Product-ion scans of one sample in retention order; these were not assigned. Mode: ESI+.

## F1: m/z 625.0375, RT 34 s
BEGIN PEAKS
393.9716 = 3
455.9884 = 3
475.9945 = 3
477.9911 = 4
540.0057 = 12
541.0082 = 2
558.0168 = 5
622.0287 = 100
623.0317 = 19
END PEAKS

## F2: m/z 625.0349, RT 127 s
BEGIN PEAKS
393.9710 = 4
455.9869 = 2
475.9944 = 3
477.9908 = 5
540.0060 = 13
558.0161 = 4
622.0292 = 100
623.0314 = 18
END PEAKS

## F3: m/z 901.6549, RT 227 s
BEGIN PEAKS
441.2942 = 5
453.3159 = 5
455.3137 = 100
456.3175 = 25
469.3286 = 71
470.3342 = 26
475.0279 = 6
483.3376 = 7
END PEAKS

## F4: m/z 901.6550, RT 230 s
BEGIN PEAKS
441.2957 = 6
455.3142 = 78
456.3189 = 25
457.3177 = 4
469.3297 = 100
470.3361 = 24
483.3158 = 5
END PEAKS

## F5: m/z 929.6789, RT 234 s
BEGIN PEAKS
329.1721 = 7
330.1918 = 5
469.3296 = 100
470.3299 = 31
471.3343 = 8
483.3442 = 99
484.3168 = 17
484.3477 = 34
485.3223 = 20
486.3344 = 9
END PEAKS

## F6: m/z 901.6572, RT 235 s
BEGIN PEAKS
329.1747 = 4
441.3014 = 6
455.3138 = 82
456.3155 = 30
469.3289 = 100
470.3336 = 30
471.3318 = 5
483.3466 = 5
484.3605 = 4
END PEAKS

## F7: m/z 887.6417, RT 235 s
BEGIN PEAKS
265.1049 = 5
441.2975 = 84
442.3011 = 25
443.2952 = 5
455.3128 = 19
469.3297 = 100
470.3318 = 29
END PEAKS

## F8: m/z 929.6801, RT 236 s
BEGIN PEAKS
329.1703 = 5
469.3291 = 100
470.3297 = 20
471.3285 = 7
483.3094 = 40
483.3462 = 80
484.3495 = 32
485.3238 = 17
486.3115 = 4
486.3316 = 6
END PEAKS

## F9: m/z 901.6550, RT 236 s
BEGIN PEAKS
441.3001 = 5
453.2969 = 8
455.3118 = 100
456.3150 = 31
457.3087 = 4
469.3289 = 99
470.3309 = 29
471.3384 = 9
472.3450 = 4
483.3427 = 7
END PEAKS

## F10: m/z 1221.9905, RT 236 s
BEGIN PEAKS
469.3296 = 13
505.8705 = 5
1221.9882 = 100
END PEAKS

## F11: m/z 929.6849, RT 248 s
BEGIN PEAKS
329.1778 = 5
469.2786 = 5
469.3300 = 87
470.3310 = 28
471.3383 = 6
483.2512 = 2
483.3429 = 100
484.3472 = 37
485.3456 = 5
END PEAKS

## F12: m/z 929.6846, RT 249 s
BEGIN PEAKS
469.3301 = 100
470.3324 = 30
471.3367 = 4
483.3446 = 97
484.3481 = 36
485.3223 = 8
487.3397 = 2
END PEAKS

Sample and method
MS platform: maXis
Study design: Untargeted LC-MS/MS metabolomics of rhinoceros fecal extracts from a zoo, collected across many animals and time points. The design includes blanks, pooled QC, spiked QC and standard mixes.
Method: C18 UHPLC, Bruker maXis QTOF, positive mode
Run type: blank
Data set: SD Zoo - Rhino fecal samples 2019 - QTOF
